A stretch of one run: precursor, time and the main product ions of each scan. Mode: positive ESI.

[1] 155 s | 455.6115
439.236|10; 438.208|10; 428.249|9; 375.929|12; 358.200|9; 354.674|10; 346.028|11; 340.236|11; 331.663|10; 315.188|9; 310.165|10; 292.075|10; 287.139|10; 254.098|9; 217.090|10; 216.089|23; 182.092|9; 174.049|10; 171.081|12; 170.128|8; 170.094|10; 165.064|19; 152.085|10; 152.057|100; 143.081|12; 137.063|9; 136.061|62; 135.030|13; 127.046|10; 120.080|10; 119.039|9; 116.009|11; 112.048|15; 97.026|8; 86.064|10; 61.067|12

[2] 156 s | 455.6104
445.138|6; 403.196|7; 354.222|9; 348.077|8; 337.243|7; 335.959|6; 332.074|6; 326.137|7; 323.074|7; 314.070|8; 305.116|7; 298.976|7; 298.122|8; 296.111|7; 292.170|6; 256.168|6; 256.127|7; 216.087|41; 201.119|16; 200.986|9; 187.102|7; 186.095|9; 173.098|8; 169.062|7; 157.042|7; 155.088|9; 154.052|7; 153.058|12; 152.057|100; 148.079|7; 139.060|7; 137.066|11; 136.061|38; 135.033|7; 110.077|6; 81.036|9

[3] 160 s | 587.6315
581.283|11; 581.088|11; 517.230|11; 492.067|19; 453.098|13; 443.671|10; 423.134|10; 412.170|11; 410.167|10; 383.217|11; 369.031|11; 346.013|10; 332.074|18; 329.198|11; 321.187|11; 290.054|15; 276.101|18; 268.124|11; 232.085|32; 227.065|13; 216.089|36; 204.084|12; 198.122|11; 192.076|14; 187.105|11; 186.082|18; 167.028|10; 153.061|11; 152.055|100; 145.102|10; 138.060|11; 137.060|14; 136.061|59; 113.054|13; 112.075|11; 112.051|48

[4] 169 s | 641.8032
604.229|14; 591.284|15; 582.146|15; 576.238|13; 559.286|14; 557.755|47; 557.254|46; 556.749|100; 514.156|14; 504.989|15; 480.763|18; 474.066|17; 471.717|51; 471.166|13; 461.245|15; 447.515|13; 438.711|13; 438.195|13; 422.203|17; 421.072|19; 414.200|19; 408.197|17; 398.214|14; 362.697|14; 341.182|17; 314.084|13; 274.018|14; 268.130|16; 253.069|13; 245.116|13; 204.124|13; 204.093|14; 143.120|24; 131.079|13; 125.071|15; 117.105|15

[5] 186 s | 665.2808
665.279|100; 647.322|12; 647.269|12; 646.084|12; 640.181|13; 635.282|13; 634.650|14; 627.973|12; 558.699|12; 553.052|13; 546.173|12; 543.603|16; 539.116|15; 534.183|18; 507.145|19; 506.151|12; 501.173|14; 479.657|13; 477.956|12; 473.253|15; 459.005|18; 452.153|13; 434.162|17; 403.140|15; 391.201|12; 308.123|12; 302.095|25; 293.061|13; 280.995|16; 261.088|12; 213.084|14; 209.087|14; 201.083|16; 186.081|18; 173.094|14; 127.048|15

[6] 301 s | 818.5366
701.362|7; 682.305|7; 680.131|6; 658.262|6; 635.146|6; 613.851|5; 578.258|7; 551.757|5; 549.215|5; 547.396|5; 528.946|7; 526.252|7; 506.321|6; 491.247|6; 489.302|30; 488.300|100; 469.179|6; 467.310|11; 466.316|5; 432.323|5; 430.285|5; 423.453|6; 423.192|6; 392.078|6; 354.216|7; 353.232|5; 279.202|5; 270.188|6; 213.156|8; 184.069|24; 183.891|6; 171.187|6; 120.082|6; 105.059|6; 79.915|7; 52.918|8

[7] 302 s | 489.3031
489.302|100; 487.279|14; 471.286|15; 470.283|53; 452.272|11; 430.300|12; 414.264|12; 413.267|53; 413.115|11; 400.224|11; 375.204|11; 373.182|14; 358.951|11; 341.186|12; 331.109|10; 328.193|12; 291.765|10; 280.006|10; 279.717|14; 248.154|11; 201.130|13; 198.133|12; 196.124|11; 184.074|12; 178.925|11; 175.132|11; 173.015|12; 157.072|12; 137.063|12; 135.078|13; 135.002|11; 130.058|14; 121.066|11; 110.073|21; 105.067|11; 84.038|11

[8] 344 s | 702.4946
548.182|3; 534.800|2; 526.111|3; 488.069|3; 472.747|3; 461.128|3; 445.872|3; 439.200|3; 437.203|3; 429.088|3; 419.243|4; 374.231|3; 359.034|3; 339.295|2; 337.279|2; 322.199|3; 321.244|3; 307.189|3; 303.223|3; 297.186|4; 293.214|2; 290.296|12; 289.326|2; 289.294|21; 288.353|3; 288.290|100; 279.192|2; 273.238|3; 224.887|3; 218.121|3; 197.138|2; 187.143|2; 149.043|3; 142.950|2; 133.096|2; 87.054|2

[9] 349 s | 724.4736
663.429|6; 631.406|6; 629.105|5; 605.552|5; 562.050|6; 545.269|6; 526.316|6; 507.110|5; 484.826|5; 461.133|5; 455.261|5; 441.368|5; 439.193|12; 439.145|5; 438.292|6; 438.197|47; 437.195|100; 436.197|5; 416.290|5; 415.212|5; 412.244|5; 395.202|5; 389.112|6; 386.119|5; 381.193|5; 370.848|6; 354.069|6; 292.204|6; 289.297|6; 285.119|6; 277.955|5; 271.225|5; 263.245|9; 169.036|6; 159.024|5; 144.076|7

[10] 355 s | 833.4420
831.704|16; 580.679|13; 577.579|16; 555.161|11; 553.173|12; 551.131|18; 515.297|14; 457.117|13; 453.233|12; 439.198|12; 439.150|37; 438.194|24; 437.284|13; 437.194|79; 436.785|12; 435.233|19; 423.175|12; 419.244|22; 415.215|12; 413.091|14; 407.153|14; 375.161|11; 354.184|15; 345.155|17; 342.078|12; 336.167|11; 311.826|11; 303.235|11; 280.239|15; 277.086|12; 262.890|11; 184.071|100; 142.936|13; 133.087|17; 125.133|14; 119.988|13

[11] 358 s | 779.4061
577.814|6; 549.803|6; 499.088|4; 447.212|4; 438.189|4; 437.190|6; 433.241|4; 419.231|4; 417.146|4; 393.382|4; 389.296|4; 365.112|4; 363.299|4; 360.301|4; 322.235|4; 321.237|13; 305.240|4; 304.231|15; 303.743|4; 303.228|100; 303.113|5; 296.145|4; 290.304|7; 289.302|4; 288.288|5; 279.046|4; 263.222|4; 259.981|4; 258.017|4; 249.141|4; 220.970|4; 206.979|4; 184.072|7; 136.078|4; 135.002|4; 100.990|6

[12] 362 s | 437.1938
437.194|100; 435.209|8; 402.247|6; 388.285|6; 360.109|6; 339.232|16; 337.196|12; 326.076|7; 321.223|6; 321.134|6; 316.148|6; 312.181|5; 303.210|7; 303.127|8; 297.241|10; 289.151|6; 282.309|11; 282.279|10; 273.101|5; 271.916|6; 269.979|5; 264.265|7; 259.132|6; 241.118|7; 237.147|8; 231.100|6; 225.129|8; 193.115|7; 177.921|6; 169.124|7; 137.042|7; 112.084|6; 103.054|7; 95.082|7; 89.106|6; 84.082|11

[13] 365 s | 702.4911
654.361|5; 613.107|5; 605.551|7; 603.537|5; 565.577|5; 506.205|5; 479.034|5; 438.257|6; 437.244|7; 437.190|26; 423.216|6; 389.162|6; 369.203|5; 346.971|6; 325.261|5; 310.119|5; 300.150|6; 291.185|5; 289.293|21; 288.336|6; 288.290|100; 288.248|7; 287.280|13; 286.276|34; 285.854|5; 278.873|6; 271.716|6; 268.265|14; 266.278|5; 264.756|5; 242.142|6; 189.070|5; 184.078|9; 182.124|6; 149.063|5; 135.115|5

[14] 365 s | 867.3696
865.110|7; 769.404|6; 763.104|6; 671.877|7; 660.375|7; 660.303|8; 648.364|7; 606.558|6; 605.554|10; 603.534|8; 558.328|5; 540.035|6; 460.185|6; 455.177|11; 455.117|6; 454.984|6; 454.168|22; 453.167|100; 450.813|6; 438.198|13; 437.194|11; 429.269|5; 402.418|7; 394.320|6; 357.217|7; 335.226|7; 318.847|8; 291.270|6; 288.930|7; 284.283|6; 282.332|7; 280.016|7; 262.893|6; 184.072|7; 144.067|8; 142.945|6

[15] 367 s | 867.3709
835.308|8; 781.143|9; 634.325|7; 628.780|7; 605.541|10; 605.307|7; 604.550|9; 593.854|9; 574.483|8; 535.301|8; 514.747|7; 512.323|8; 498.142|9; 489.106|11; 486.840|8; 485.294|13; 468.314|11; 456.162|8; 455.168|9; 454.247|9; 454.172|41; 453.168|100; 439.232|7; 438.197|11; 437.192|33; 410.324|8; 390.678|8; 384.241|9; 338.357|10; 330.921|8; 321.051|10; 306.983|9; 254.992|9; 237.186|7; 217.083|8; 213.911|11

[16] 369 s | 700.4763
641.167|7; 604.496|6; 511.128|6; 497.140|5; 471.309|6; 441.798|6; 438.295|6; 438.200|12; 437.191|28; 405.195|6; 378.106|7; 373.224|6; 353.086|5; 344.144|6; 339.291|9; 335.293|6; 322.914|5; 304.238|6; 289.289|10; 289.144|6; 288.830|6; 288.292|42; 288.254|7; 287.275|26; 286.275|100; 286.183|5; 285.295|7; 281.155|6; 273.084|6; 269.264|14; 268.263|77; 242.221|6; 238.253|7; 229.122|7; 207.137|7; 181.918|8

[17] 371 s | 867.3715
605.549|2; 455.170|12; 454.170|32; 453.167|100; 437.191|3

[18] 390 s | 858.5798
807.328|7; 719.355|8; 675.624|12; 656.560|7; 650.417|7; 603.519|12; 599.511|7; 566.312|8; 545.319|7; 544.325|14; 543.326|23; 542.320|100; 537.512|7; 511.398|8; 484.252|10; 483.295|8; 483.244|27; 478.278|8; 448.122|8; 439.199|7; 423.299|8; 415.211|7; 345.012|8; 337.271|8; 337.225|9; 336.178|8; 316.315|8; 264.261|7; 229.981|8; 184.072|14; 167.983|9; 146.979|11; 143.119|8; 135.000|8; 126.143|7; 104.112|11

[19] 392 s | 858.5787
813.375|8; 757.409|10; 717.782|10; 692.399|10; 682.237|10; 682.196|10; 676.644|10; 675.631|14; 671.965|10; 670.121|8; 579.520|11; 546.201|12; 545.332|14; 543.322|20; 543.088|10; 542.322|100; 521.354|9; 520.345|9; 516.828|10; 500.274|14; 490.188|8; 483.242|12; 443.081|10; 437.199|11; 390.442|9; 341.307|8; 337.279|12; 309.199|9; 272.293|9; 204.089|9; 203.156|8; 185.082|8; 184.072|22; 127.071|8; 104.105|22; 102.073|9

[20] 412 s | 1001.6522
908.616|8; 894.524|7; 823.451|7; 734.261|7; 629.552|9; 592.111|8; 570.820|7; 560.306|7; 546.333|10; 545.329|11; 544.336|21; 543.421|7; 524.425|9; 524.354|11; 523.710|8; 523.492|8; 523.357|22; 522.353|100; 518.331|11; 502.286|9; 490.100|8; 486.266|11; 485.265|7; 481.299|8; 480.305|8; 450.370|7; 340.298|8; 339.285|18; 323.210|7; 258.112|7; 251.963|9; 204.086|8; 185.075|8; 184.074|64; 162.956|7; 104.114|7

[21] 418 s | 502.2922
461.251|17; 460.248|20; 459.331|14; 459.247|100; 446.264|14; 445.276|23; 442.329|12; 441.230|15; 433.191|14; 405.347|14; 379.274|13; 365.301|25; 339.290|21; 305.207|12; 283.122|15; 283.001|16; 277.117|12; 249.182|17; 241.121|15; 237.153|12; 237.119|16; 198.965|15; 198.136|15; 195.005|13; 184.070|15; 176.994|14; 162.041|12; 153.131|12; 149.165|17; 138.089|14; 121.080|14; 120.963|14; 110.058|12; 100.073|13; 79.051|16; 78.050|13

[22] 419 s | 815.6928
815.691|5; 812.631|3; 676.637|4; 635.631|4; 634.614|6; 633.574|3; 617.613|3; 604.620|3; 573.536|3; 551.499|4; 546.347|6; 545.341|11; 544.337|41; 504.356|5; 487.264|4; 486.270|3; 485.265|12; 484.957|3; 475.213|3; 473.383|4; 447.292|3; 337.280|4; 293.091|3; 265.270|4; 264.270|3; 239.270|3; 207.994|6; 186.208|3; 186.072|5; 185.075|12; 184.073|100; 178.162|3; 125.004|3; 104.106|10; 99.081|3; 86.091|4

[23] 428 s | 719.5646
605.550|9; 578.518|5; 577.520|28; 481.221|5; 477.161|5; 452.364|5; 422.234|5; 421.332|5; 421.231|22; 420.322|6; 419.177|7; 390.281|5; 381.312|5; 344.220|8; 341.268|7; 339.283|6; 334.824|5; 325.175|5; 322.143|7; 311.269|5; 309.315|5; 226.012|5; 223.958|5; 204.090|5; 186.081|6; 185.076|9; 184.115|5; 184.072|100; 178.115|6; 168.863|6; 143.114|5; 138.054|5; 95.082|5; 89.059|13; 85.102|5; 83.088|6

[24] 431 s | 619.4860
617.199|4; 527.347|5; 421.244|6; 420.338|3; 393.133|4; 387.173|4; 352.255|3; 351.249|6; 350.311|3; 350.237|4; 349.246|4; 325.141|7; 324.240|3; 323.256|5; 322.241|26; 322.208|3; 321.240|100; 320.252|4; 320.227|5; 319.223|12; 319.184|10; 318.225|9; 317.213|6; 307.220|4; 305.210|3; 293.211|3; 286.718|4; 285.075|4; 279.228|4; 255.179|3; 236.293|4; 184.852|5; 169.110|3; 158.939|4; 149.021|4; 97.100|4

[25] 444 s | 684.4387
684.439|100; 682.399|13; 679.670|13; 580.153|14; 487.306|20; 482.325|13; 422.224|18; 407.222|16; 390.305|16; 388.172|15; 386.224|16; 384.386|20; 375.240|13; 373.225|13; 364.283|13; 362.326|16; 358.206|14; 357.037|14; 342.226|21; 341.301|25; 319.219|22; 318.294|16; 293.251|17; 293.177|14; 286.298|14; 279.225|17; 264.271|12; 256.092|13; 251.191|15; 184.074|14; 147.113|15; 138.061|21; 133.085|17; 123.909|17; 95.049|17; 81.069|14

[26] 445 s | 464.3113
464.304|100; 431.344|21; 417.259|23; 401.406|22; 393.315|26; 380.840|24; 341.311|24; 338.167|24; 337.185|34; 302.193|30; 301.143|23; 300.140|26; 292.302|22; 263.170|40; 251.986|32; 239.131|21; 228.072|28; 228.046|23; 227.257|33; 212.237|26; 205.082|21; 203.182|30; 199.111|27; 186.086|22; 142.931|23; 142.058|27; 137.042|22; 136.062|25; 134.981|24; 127.039|28; 125.082|29; 124.117|36; 111.043|32; 110.073|57; 107.049|27; 99.069|30

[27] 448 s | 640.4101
640.410|82; 601.922|12; 546.349|16; 465.231|23; 411.247|12; 365.256|22; 365.229|11; 365.156|11; 364.331|13; 364.278|100; 363.250|54; 361.231|22; 356.297|11; 345.115|14; 342.207|13; 338.277|12; 333.243|14; 316.671|11; 312.141|12; 309.294|12; 302.142|21; 301.141|40; 275.134|11; 274.084|14; 264.266|14; 258.288|11; 245.082|17; 204.090|12; 186.073|12; 184.071|33; 154.055|11; 141.091|11; 131.070|14; 104.110|15; 96.042|13; 76.073|13

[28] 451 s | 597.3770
597.385|6; 595.383|85; 590.382|4; 483.265|4; 378.230|4; 339.228|4; 321.233|9; 320.228|17; 320.152|4; 319.224|100; 319.140|4; 317.207|5; 317.118|13; 315.188|4; 307.671|3; 305.207|6; 302.147|8; 301.141|41; 298.150|3; 285.213|4; 283.229|4; 254.133|4; 239.193|4; 239.147|4; 232.162|5; 200.125|3; 184.104|3; 184.074|10; 171.138|3; 169.116|4; 150.023|4; 149.021|4; 133.084|3; 131.118|4; 125.053|4; 98.980|3

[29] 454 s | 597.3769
597.382|14; 595.381|67; 582.391|13; 405.267|11; 368.398|13; 323.255|14; 323.196|14; 321.241|31; 320.223|18; 319.225|57; 318.837|12; 301.141|100; 297.237|17; 287.091|13; 281.855|11; 279.233|12; 279.155|18; 265.253|23; 264.268|12; 263.228|12; 237.226|11; 207.143|12; 202.989|13; 189.095|12; 186.078|11; 184.987|11; 184.072|19; 178.131|13; 169.201|12; 161.101|14; 151.108|12; 133.082|13; 123.116|13; 121.099|11; 89.061|11; 79.054|12

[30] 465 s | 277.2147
260.125|7; 249.132|9; 248.110|8; 218.036|8; 200.156|10; 199.100|6; 184.066|6; 174.063|8; 173.042|6; 171.078|10; 161.152|6; 150.101|11; 150.028|11; 149.022|100; 147.077|8; 142.075|6; 137.056|10; 133.101|7; 129.028|7; 128.983|9; 121.028|29; 112.084|9; 93.033|10; 81.066|9

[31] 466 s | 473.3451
473.347|100; 453.384|11; 452.322|14; 421.269|8; 415.353|11; 398.259|10; 386.158|10; 351.138|9; 338.310|9; 330.831|10; 325.283|8; 325.115|9; 324.373|12; 321.241|9; 318.237|9; 316.195|9; 310.256|10; 306.010|9; 299.322|12; 252.273|11; 251.242|17; 248.173|11; 241.165|10; 219.180|14; 205.088|12; 184.072|11; 166.088|11; 165.099|10; 163.065|10; 158.060|11; 151.074|9; 149.126|10; 149.080|11; 133.101|11; 130.075|9; 112.038|9

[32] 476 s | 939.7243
742.414|5; 673.265|4; 664.469|4; 662.656|5; 657.447|4; 647.864|4; 644.413|4; 644.374|7; 643.520|4; 642.483|7; 641.477|16; 637.468|6; 635.447|4; 625.898|4; 588.364|4; 580.549|4; 579.540|4; 512.201|4; 407.158|4; 405.315|4; 405.251|7; 393.225|4; 366.145|11; 345.230|4; 344.226|17; 343.221|100; 343.131|4; 321.244|4; 301.292|4; 241.063|5; 235.985|4; 221.958|4; 204.091|18; 186.076|8; 168.068|5; 146.981|4

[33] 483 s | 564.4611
564.458|100; 562.420|10; 560.651|10; 464.155|11; 382.265|10; 381.783|9; 331.222|11; 322.204|10; 321.239|15; 321.216|15; 311.251|10; 303.244|10; 298.242|12; 278.210|10; 271.293|15; 270.317|12; 270.281|56; 267.269|10; 267.106|9; 265.141|10; 264.267|13; 263.093|10; 253.133|15; 247.972|10; 222.121|10; 209.067|11; 203.145|11; 184.073|9; 175.116|10; 171.073|11; 164.921|12; 164.860|11; 149.019|12; 119.082|11; 104.108|22; 88.075|10

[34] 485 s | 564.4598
564.460|100; 562.439|17; 546.447|17; 481.383|13; 391.385|12; 379.278|15; 343.226|20; 321.235|13; 321.210|24; 319.230|14; 316.349|15; 307.222|17; 305.244|14; 282.279|13; 279.181|14; 271.283|34; 271.041|13; 270.312|17; 270.278|96; 264.272|17; 263.951|13; 263.173|13; 258.039|13; 253.100|15; 215.073|13; 198.122|12; 194.995|13; 184.070|24; 177.112|13; 160.106|13; 153.121|15; 145.859|14; 135.111|15; 124.996|22; 104.108|14; 95.087|14

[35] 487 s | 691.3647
691.372|100; 689.626|16; 676.704|10; 553.530|15; 552.535|15; 551.513|13; 551.212|13; 550.515|19; 549.497|12; 477.214|10; 395.304|9; 393.258|9; 391.287|15; 377.262|13; 363.231|9; 351.224|11; 336.258|9; 336.134|10; 335.256|33; 334.166|10; 326.312|11; 324.183|9; 319.227|12; 313.271|12; 259.166|21; 253.224|11; 236.131|11; 224.098|10; 185.081|9; 184.073|42; 166.174|10; 104.110|9; 89.057|10; 85.101|11; 84.996|10; 80.020|11

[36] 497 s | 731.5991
731.606|4; 639.527|5; 633.440|4; 593.515|4; 592.539|4; 591.537|6; 590.561|6; 589.558|8; 560.523|4; 548.540|4; 433.261|4; 421.325|5; 421.272|4; 385.251|4; 349.235|5; 340.298|5; 339.287|21; 337.274|13; 336.728|4; 308.295|5; 306.289|4; 296.145|4; 280.006|4; 267.255|4; 247.040|4; 244.165|4; 185.075|9; 184.073|100; 165.161|4; 151.147|4; 137.131|4; 133.080|4; 127.144|4; 125.002|5; 122.086|4; 103.035|4

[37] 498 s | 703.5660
624.446|6; 606.557|8; 605.542|7; 569.254|6; 565.535|16; 564.532|47; 563.539|6; 517.199|6; 394.309|6; 378.318|11; 377.376|8; 377.297|8; 340.319|6; 339.291|15; 337.270|8; 326.122|7; 325.277|10; 294.226|6; 293.171|8; 283.272|6; 266.287|6; 236.122|6; 186.081|6; 185.071|7; 184.073|100; 169.162|6; 155.140|6; 149.143|7; 146.983|7; 145.042|6; 144.036|6; 133.103|6; 125.000|7; 113.134|6; 95.084|6; 85.068|7

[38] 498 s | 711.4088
711.410|100; 708.593|17; 649.899|12; 457.107|14; 424.456|15; 413.258|13; 411.251|14; 401.223|14; 375.246|13; 371.222|15; 369.253|15; 348.368|15; 348.294|13; 345.166|15; 337.277|12; 331.250|13; 315.216|14; 294.174|14; 292.194|13; 286.203|12; 283.265|13; 271.094|15; 267.262|16; 246.937|12; 240.104|13; 233.117|15; 220.066|12; 213.124|12; 209.075|15; 204.085|25; 190.102|15; 184.071|12; 135.118|16; 133.019|13; 107.090|13; 87.109|14

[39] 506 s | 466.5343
466.535|100; 435.179|12; 420.383|10; 415.324|10; 410.304|10; 387.302|10; 374.143|10; 373.263|12; 371.299|12; 363.310|11; 341.296|14; 309.091|9; 302.697|15; 296.179|10; 292.187|11; 278.213|12; 264.267|11; 255.014|13; 239.091|12; 235.148|11; 226.252|10; 225.063|13; 220.127|23; 199.052|20; 196.177|10; 184.075|20; 183.070|12; 173.091|10; 161.096|10; 159.117|13; 156.035|12; 139.086|10; 119.086|11; 116.079|12; 109.101|11; 109.072|11

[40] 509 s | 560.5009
560.502|100; 536.346|14; 508.391|25; 499.332|16; 421.363|15; 397.326|15; 390.371|14; 366.938|13; 358.270|15; 356.218|14; 347.241|14; 315.703|18; 310.249|13; 301.146|13; 293.207|25; 279.202|13; 270.281|37; 264.273|15; 263.125|12; 256.263|14; 247.128|18; 243.175|13; 239.110|13; 236.162|14; 219.171|22; 217.045|13; 209.104|15; 201.138|12; 184.072|30; 156.077|14; 146.983|15; 140.141|14; 140.075|13; 136.053|13; 105.110|16; 57.022|13

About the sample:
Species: Homo sapiens sputum microbiota with fermented food microbes
Instrument: maXis
Material: cystic fibrosis sputum
Treatment: co-culture with fermented food FF10
Project: CF Sputum vs. Food
Keywords: sputum
